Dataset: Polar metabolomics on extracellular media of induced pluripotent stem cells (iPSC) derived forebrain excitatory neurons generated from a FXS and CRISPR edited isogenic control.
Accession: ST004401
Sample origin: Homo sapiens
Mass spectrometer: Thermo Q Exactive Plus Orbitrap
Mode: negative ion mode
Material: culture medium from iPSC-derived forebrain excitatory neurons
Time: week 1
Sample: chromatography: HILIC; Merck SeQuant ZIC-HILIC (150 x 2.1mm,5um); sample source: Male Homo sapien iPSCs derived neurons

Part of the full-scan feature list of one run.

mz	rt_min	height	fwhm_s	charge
277.931	7.56	3.6e4	14	-
304.016	7.56	3.4e4	14	-
306.013	7.56	3.3e4	4	-
396.077	7.56	3.0e4	9	-
292.892	7.56	1.0e5	12	-
259.921	7.56	4.9e4	15	-
116.024	7.58	2.4e5	20	-
146.035	7.58	2.3e5	25	-
133.040	7.58	2.1e5	29	-
154.868	7.58	1.9e5	22	-
212.093	7.58	1.9e5	19	-
190.072	7.58	1.8e5	42	-
225.089	7.58	1.7e5	22	1
161.082	7.58	1.6e5	22	-
152.046	7.58	1.5e5	27	-
188.057	7.58	1.4e5	36	-
185.082	7.58	1.4e5	36	-
150.030	7.58	1.3e5	22	-
178.061	7.58	1.2e5	20	-
211.073	7.58	1.2e5	26	-
120.019	7.58	1.2e5	23	-
89.013	7.58	1.2e5	22	-
199.062	7.58	1.1e5	20	-
147.030	7.58	1.1e5	6	-
248.054	7.58	1.1e5	16	-
234.921	7.58	1.1e5	13	-
205.072	7.58	1.0e5	25	-
243.100	7.58	9.4e4	16	-
172.051	7.58	9.1e4	25	-
229.084	7.58	9.0e4	10	-
241.084	7.58	8.9e4	6	-
215.093	7.58	8.5e4	22	-
252.942	7.58	8.3e4	10	-
201.089	7.58	8.3e4	25	-
115.029	7.58	8.0e4	13	-
170.046	7.58	7.8e4	19	-
268.902	7.58	7.8e4	13	-
232.084	7.58	7.7e4	10	-
224.094	7.58	7.3e4	20	-
240.089	7.58	7.2e4	20	-
227.104	7.58	7.2e4	6	-
190.062	7.58	7.0e4	19	-
220.083	7.58	6.9e4	14	-
172.070	7.58	6.3e4	19	-
264.100	7.58	5.8e4	6	-
289.909	7.58	5.7e4	12	-
244.084	7.58	5.6e4	14	-
231.088	7.58	5.5e4	4	-
230.068	7.58	5.5e4	13	-
177.041	7.58	5.4e4	30	-
257.116	7.58	5.3e4	17	-
249.089	7.58	5.1e4	6	-
271.095	7.58	5.1e4	10	-
269.116	7.58	4.9e4	17	-
234.099	7.58	4.7e4	6	-
103.002	7.58	4.7e4	10	-
258.100	7.58	4.7e4	6	-
179.859	7.58	4.7e4	6	-
281.116	7.58	4.6e4	6	-
267.100	7.58	4.5e4	23	-
266.116	7.58	4.3e4	27	-
202.828	7.58	4.0e4	6	-
254.105	7.58	4.0e4	6	-
273.111	7.58	4.0e4	4	-
207.088	7.58	3.8e4	6	-
231.100	7.58	3.8e4	10	-
257.080	7.58	3.7e4	7	-
253.121	7.58	3.7e4	22	-
295.050	7.58	3.6e4	16	-
256.120	7.58	3.6e4	4	-
270.111	7.58	3.5e4	6	-
220.101	7.58	3.5e4	12	-
221.067	7.58	3.4e4	4	-
238.084	7.58	3.4e4	4	-
250.085	7.58	3.4e4	6	-
103.039	7.58	3.2e4	9	-
235.074	7.58	3.0e4	4	-
271.131	7.58	3.0e4	4	-
96.921	7.61	2.1e5	14	-
310.902	7.61	1.9e5	10	1
346.891	7.61	1.8e5	10	1
364.889	7.61	1.7e5	10	1
148.863	7.61	1.6e5	12	-
152.883	7.61	1.3e5	16	-
268.801	7.61	1.2e5	13	-
150.886	7.61	1.2e5	17	-
370.869	7.61	8.8e4	10	-
200.806	7.61	8.7e4	16	-
242.104	7.61	8.2e4	32	-
144.066	7.61	8.0e4	107	-
266.804	7.61	7.7e4	12	-
210.842	7.61	7.1e4	10	-
178.858	7.61	6.5e4	19	-
204.825	7.61	6.0e4	9	-
130.929	7.61	5.7e4	56	-
221.049	7.61	5.4e4	12	-
191.019	7.61	5.2e4	9	-
286.047	7.61	5.0e4	6	-
442.867	7.61	4.6e4	9	-
272.795	7.61	4.2e4	12	-
